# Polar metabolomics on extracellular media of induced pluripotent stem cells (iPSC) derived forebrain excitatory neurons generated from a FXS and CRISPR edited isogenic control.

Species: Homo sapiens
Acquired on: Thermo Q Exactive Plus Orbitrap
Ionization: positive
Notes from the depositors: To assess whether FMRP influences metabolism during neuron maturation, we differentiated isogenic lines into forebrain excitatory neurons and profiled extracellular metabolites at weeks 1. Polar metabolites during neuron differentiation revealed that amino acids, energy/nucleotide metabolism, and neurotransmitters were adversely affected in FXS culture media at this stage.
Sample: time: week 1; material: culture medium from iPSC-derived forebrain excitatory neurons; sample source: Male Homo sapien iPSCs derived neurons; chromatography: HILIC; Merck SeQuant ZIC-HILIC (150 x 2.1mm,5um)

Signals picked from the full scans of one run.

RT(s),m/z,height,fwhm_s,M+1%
614,353.129,3.0e4,9,-
614,247.129,3.0e4,16,-
616,81.045,3.0e5,10,-
616,331.147,1.2e5,13,-
616,162.929,7.3e4,55,-
616,143.118,6.6e4,32,-
616,476.199,4.8e4,31,-
616,215.158,3.0e4,52,-
617,104.114,1.1e5,23,-
617,267.118,1.1e5,28,-
617,123.068,7.0e4,35,-
617,226.936,4.3e4,32,-
617,232.118,2.4e4,10,-
619,351.151,8.9e4,17,-
619,121.076,4.2e4,70,-
619,251.989,4.1e4,46,-
619,95.086,4.0e4,31,-
619,182.081,3.5e4,16,-
620,139.098,2.7e5,17,-
620,142.948,2.0e5,55,-
620,266.109,1.7e5,30,-
620,111.068,3.5e4,16,-
620,146.060,2.6e4,20,-
622,146.044,1.4e5,26,-
622,156.981,4.7e4,110,-
622,449.077,4.6e4,12,-
622,194.137,3.5e4,33,-
622,171.959,3.4e4,45,-
622,291.640,2.9e4,10,-
622,275.091,2.9e4,13,-
622,218.039,2.4e4,12,-
623,81.045,3.7e5,15,-
623,222.920,5.3e4,32,-
623,130.098,5.3e4,48,-
623,137.107,3.9e4,69,-
623,154.098,3.7e4,67,-
623,173.165,2.7e4,17,-
623,168.946,2.4e4,10,-
623,244.902,2.3e4,26,-
625,427.095,1.4e5,13,-
625,112.059,4.0e4,42,-
625,145.047,3.8e4,17,-
625,265.131,3.7e4,17,-
625,283.165,2.8e4,9,-
625,146.137,2.2e4,9,-
625,219.073,2.2e4,17,-
626,217.950,1.0e5,51,-
626,186.944,7.9e4,55,-
626,155.982,4.9e4,60,-
626,150.027,4.1e4,54,-
626,205.004,3.0e4,25,-
626,297.917,2.1e4,17,-
627,95.061,5.1e5,23,-
627,120.081,3.0e5,7,-
627,145.051,1.6e5,30,-
627,163.098,1.3e5,30,-
627,265.126,1.1e5,26,-
627,209.128,3.2e4,158,-
627,128.144,2.9e4,9,-
627,192.102,2.8e4,10,-
629,265.100,6.6e4,25,-
629,156.084,4.5e4,35,-
629,199.015,4.4e4,31,-
629,126.037,3.3e4,23,-
629,181.097,3.2e4,16,-
629,113.091,3.1e4,9,-
629,168.077,3.0e4,54,-
629,265.093,3.0e4,20,-
629,198.124,2.8e4,9,-
629,373.322,2.3e4,10,-
630,442.147,2.9e5,13,17
630,139.098,2.5e5,13,-
630,295.094,1.2e5,12,-
630,313.104,4.1e4,7,-
630,100.025,3.0e4,41,-
630,417.376,2.8e4,15,-
632,203.007,1.4e5,58,-
632,187.108,3.3e4,23,-
632,238.144,2.1e4,7,-
633,201.973,9.6e4,52,-
633,464.129,9.3e4,13,-
633,94.066,7.7e4,32,-
633,233.124,6.3e4,28,-
633,175.144,4.6e4,32,-
633,134.081,2.9e4,74,-
633,109.040,2.1e4,15,-
635,262.907,5.4e4,38,-
635,184.133,2.5e4,13,-
635,174.113,2.4e4,13,-
635,187.144,2.4e4,19,-
635,150.103,2.3e4,12,-
636,81.045,2.6e5,60,-
636,141.051,1.9e5,105,19
636,164.930,1.6e5,52,-
636,218.984,1.3e5,55,-
636,149.071,3.4e4,125,-
636,105.074,3.0e4,38,-
636,107.071,2.7e4,51,-
636,177.958,2.6e4,28,-
638,95.061,4.7e5,15,-
638,134.118,1.1e5,25,-
638,197.008,8.2e4,52,-
638,223.955,8.2e4,42,-
638,141.085,6.4e4,32,-
638,234.918,4.8e4,23,-
638,237.196,3.7e4,182,-
638,198.906,3.4e4,33,-
638,203.956,3.1e4,38,-
638,82.053,2.4e4,25,-
639,181.031,5.1e4,55,-
639,201.984,4.8e4,12,-
639,124.112,2.7e4,13,-
641,323.145,1.1e5,20,-
641,238.898,2.9e4,17,-
641,111.068,2.8e4,12,-
641,185.128,2.6e4,103,-
641,290.035,2.1e4,16,-
642,123.069,4.3e4,9,-
642,138.055,3.9e4,22,-
642,291.640,2.8e4,22,-
642,118.099,2.4e4,19,-
642,286.238,2.4e4,10,-
642,219.989,1.9e4,10,-
643,129.139,4.5e4,62,-
643,283.165,3.2e4,12,-
643,147.055,2.5e4,12,-
643,207.018,2.4e4,25,-
643,220.097,1.9e4,13,-
643,119.093,1.9e4,16,-
645,100.112,3.7e5,64,-
645,120.081,3.1e5,51,-
645,118.082,8.0e4,23,-
645,212.084,4.8e4,31,-
645,341.983,4.6e4,13,-
645,405.199,3.1e4,32,-
645,170.129,2.5e4,15,-
645,258.009,2.2e4,19,-
646,300.969,2.1e5,15,-
646,141.051,2.0e5,10,-
646,89.108,6.1e4,58,-
646,155.081,3.9e4,84,-
646,156.070,3.7e4,28,-
646,335.979,3.5e4,15,-
646,234.149,2.6e4,9,-
646,104.037,2.5e4,77,-
646,275.091,2.5e4,13,-
646,173.165,2.3e4,10,-
646,84.064,2.2e4,31,-
646,260.880,2.1e4,13,-
646,119.093,1.8e4,22,-
648,320.001,6.1e4,12,-
648,357.961,4.2e4,9,-
648,322.951,3.9e4,13,-
648,147.065,2.5e4,12,-
648,221.017,2.5e4,15,-
648,113.060,2.3e4,12,-
648,174.055,2.1e4,25,-
648,111.069,2.1e4,10,-
648,236.073,2.0e4,12,-
649,173.129,3.2e4,44,-
649,108.056,2.8e4,58,-
649,202.108,2.8e4,73,-
649,240.108,2.3e4,9,-
649,168.946,2.0e4,15,-
651,203.184,2.9e4,26,-
651,178.098,1.9e4,12,-
652,135.077,3.0e4,45,-
652,206.025,3.0e4,12,-
652,200.201,2.7e4,12,-
652,128.144,2.4e4,23,-
652,358.233,2.3e4,12,-
654,257.006,1.8e5,29,-
654,278.987,1.4e5,29,-
654,156.042,7.1e4,38,-
654,123.081,2.9e4,16,-
654,126.103,2.9e4,26,-
654,105.104,2.4e4,13,-
654,384.221,1.9e4,7,-
655,118.083,6.6e4,34,-
655,223.945,4.5e4,7,-
655,167.082,3.3e4,66,-
655,239.922,2.5e4,6,-
655,232.041,2.4e4,7,-
655,164.082,2.3e4,22,-
655,259.169,2.2e4,22,-
655,108.081,2.2e4,18,-
655,199.108,2.2e4,15,-
657,429.278,2.6e4,36,-
657,195.113,2.3e4,34,-
658,118.091,8.9e4,189,-
658,212.087,6.2e4,12,-
658,236.985,4.8e4,23,-
658,224.114,3.3e4,57,-
658,131.082,2.9e4,132,-
658,227.102,2.8e4,71,-
658,398.937,2.4e4,9,-
658,316.952,2.2e4,22,-
659,212.105,6.4e4,34,-
659,214.082,3.4e4,17,-
659,150.091,3.1e4,52,-
659,113.035,3.0e4,41,-
659,168.113,2.0e4,16,-
661,127.087,2.3e5,132,-
661,396.914,5.9e4,16,-
661,212.105,5.9e4,55,-
661,296.097,3.2e4,10,-
661,374.941,3.0e4,10,-
661,376.820,2.8e4,15,-
661,147.065,2.8e4,51,-
661,228.123,2.6e4,12,-
661,171.117,1.9e4,12,-
662,244.024,9.0e4,23,-
662,366.909,5.9e4,12,-
662,165.139,5.9e4,25,-
662,281.920,4.7e4,17,-
662,184.073,4.1e4,17,-
662,164.115,1.8e4,10,-
664,174.076,9.0e4,17,-
664,276.964,6.4e4,16,-
664,220.916,4.0e4,12,-
664,338.924,3.7e4,19,-
664,257.932,2.9e4,12,-
664,309.964,2.7e4,16,-
664,480.792,2.5e4,10,-
665,212.085,7.0e4,35,-
665,401.869,4.4e4,16,-
665,465.926,4.0e4,9,-
665,215.094,3.7e4,38,-
665,94.046,2.9e4,22,-
665,486.859,2.4e4,10,-
665,405.913,2.2e4,15,-
667,292.942,1.2e5,16,-
667,470.881,5.7e4,12,-
667,129.055,5.2e4,51,-
667,198.080,4.8e4,25,-
667,350.932,3.5e4,12,-
667,232.118,3.4e4,17,-
667,371.865,3.3e4,12,-
667,83.050,2.7e4,22,-
667,156.150,2.6e4,17,-
667,264.883,2.6e4,17,-
667,240.108,2.1e4,23,-
667,112.040,2.1e4,22,-
667,118.123,2.0e4,25,-
667,135.092,1.9e4,7,-
668,142.939,3.4e5,23,-
668,218.975,1.4e5,23,-
668,260.001,9.2e4,23,-
668,118.082,8.5e4,47,-
668,183.965,8.2e4,22,-
668,382.837,6.8e4,17,-
668,74.095,6.3e4,28,-
668,475.836,3.7e4,13,-
668,190.071,3.6e4,15,-
668,391.958,2.9e4,9,-
668,105.074,2.5e4,15,-
668,169.072,2.4e4,25,-
668,159.076,2.4e4,10,-
668,144.934,2.3e4,7,-
668,250.093,2.3e4,12,-
670,262.888,2.3e5,20,-
670,202.997,1.6e5,25,-
670,297.897,8.5e4,19,-
670,221.008,5.9e4,23,-
670,417.846,3.9e4,16,-
670,285.964,3.3e4,17,-
670,285.181,2.4e4,15,-
671,166.014,4.5e4,19,-
671,322.946,3.4e4,16,-
671,299.930,2.7e4,17,-
671,212.165,2.5e4,15,-
671,290.269,2.4e4,13,-
671,183.113,2.3e4,15,-
671,234.149,2.2e4,20,-
673,224.979,1.1e5,12,-
673,284.870,4.3e4,22,-
673,379.896,3.8e4,20,-
673,354.026,3.5e4,15,-
673,118.075,3.2e4,18,-
673,398.265,2.7e4,34,-
673,303.902,2.5e4,7,-
673,74.091,2.5e4,20,-
673,203.184,2.4e4,26,-
674,164.921,2.2e5,12,-
674,240.956,8.1e4,10,-
674,239.922,3.7e4,13,-
674,172.146,2.9e4,42,-
674,199.930,2.4e4,7,-
674,126.103,2.2e4,10,-
674,146.137,2.1e4,9,-
674,150.066,1.8e4,20,-
676,223.945,6.5e4,10,-
676,118.092,3.8e4,70,-
676,204.913,3.6e4,12,-
676,179.118,2.4e4,9,-
677,124.041,1.4e5,10,-
677,222.911,4.2e4,10,-
677,221.186,3.4e4,49,-
677,252.144,3.0e4,140,-
677,220.097,2.6e4,19,-
677,297.906,1.9e4,9,-
678,95.061,4.9e5,6,-
678,164.128,1.0e5,25,-
678,156.084,2.4e4,12,-
680,167.107,1.8e4,9,-
681,81.070,2.3e4,10,-
681,286.237,2.3e4,20,-
681,196.133,2.2e4,12,-
681,211.200,2.1e4,20,-
681,311.269,1.9e4,35,-
683,131.086,4.2e5,336,-
683,358.233,2.0e4,15,-
683,341.983,1.9e4,16,-
684,119.086,1.1e5,96,-
684,223.955,6.3e4,77,-
684,113.091,3.7e4,19,-
684,188.129,3.4e4,129,-
684,221.017,2.9e4,31,-
684,123.081,2.1e4,19,-
686,142.948,1.6e5,78,-
686,212.105,3.6e4,13,-
686,198.906,3.4e4,73,-
686,257.930,3.2e4,68,-
686,190.134,2.6e4,9,-
686,316.188,2.0e4,10,-
686,154.053,2.0e4,20,-
686,167.093,1.9e4,9,-
686,119.093,1.9e4,12,-
686,97.085,1.7e4,15,-
686,124.004,1.7e4,22,-
687,194.137,3.0e4,87,-
687,74.077,1.6e4,6,-
689,115.123,1.8e5,125,-
689,200.041,2.8e4,54,-
689,226.904,2.8e4,15,-
689,108.081,2.5e4,38,-
690,167.154,1.1e5,298,-
690,189.160,9.1e4,16,-
690,219.983,2.3e4,9,-
692,164.930,1.4e5,77,-
692,262.907,2.5e4,32,-
692,212.033,2.5e4,12,-
692,113.035,2.4e4,28,-
692,170.092,2.3e4,48,-
692,198.124,2.1e4,36,-
693,217.950,9.0e4,74,-
693,212.986,2.3e4,12,-
693,156.084,2.2e4,19,-
693,200.201,1.6e4,10,-
694,183.113,2.3e4,28,-
694,174.113,2.2e4,19,-
694,160.116,2.1e4,23,-
696,115.087,3.6e5,10,9
696,235.051,2.5e4,15,-
696,203.107,2.4e4,44,-
696,263.146,2.3e4,16,-
696,291.068,2.3e4,39,-
696,118.093,2.0e4,15,-
696,116.127,1.9e4,9,-
697,195.059,5.1e4,17,-
697,116.002,3.0e4,74,-
697,147.055,2.1e4,13,-
697,286.238,2.0e4,12,-
699,203.007,1.4e5,78,-
699,156.042,1.1e5,116,-
699,177.087,4.8e4,16,-
699,177.061,4.7e4,17,-
699,149.060,3.9e4,127,-
699,107.050,2.6e4,13,-
699,211.200,2.6e4,10,-
699,211.037,2.5e4,6,-
699,204.066,2.2e4,7,-
699,116.075,2.2e4,13,-
700,148.087,3.3e4,47,-
700,196.093,3.2e4,20,-
700,240.170,2.7e4,17,-
700,429.278,2.5e4,25,-
700,195.113,2.0e4,17,-
702,192.102,2.9e4,112,-
702,153.066,2.8e4,33,-
702,276.975,2.4e4,19,-
702,167.093,2.0e4,7,-
703,128.144,2.7e4,67,-
703,205.004,2.7e4,65,-
703,106.052,2.2e4,25,-
705,226.936,4.3e4,73,-
705,107.071,2.5e4,25,-
705,300.645,2.2e4,15,-
705,169.072,1.6e4,15,-
706,257.148,2.9e4,16,-
706,212.071,2.3e4,13,-
706,118.069,2.1e4,19,-
706,242.907,2.1e4,12,-
706,275.175,2.1e4,17,-
706,105.074,2.0e4,20,-
706,176.923,2.0e4,9,-
706,199.041,1.8e4,23,-
706,118.099,1.8e4,15,-
709,74.091,2.8e4,16,-
709,238.180,2.4e4,42,-
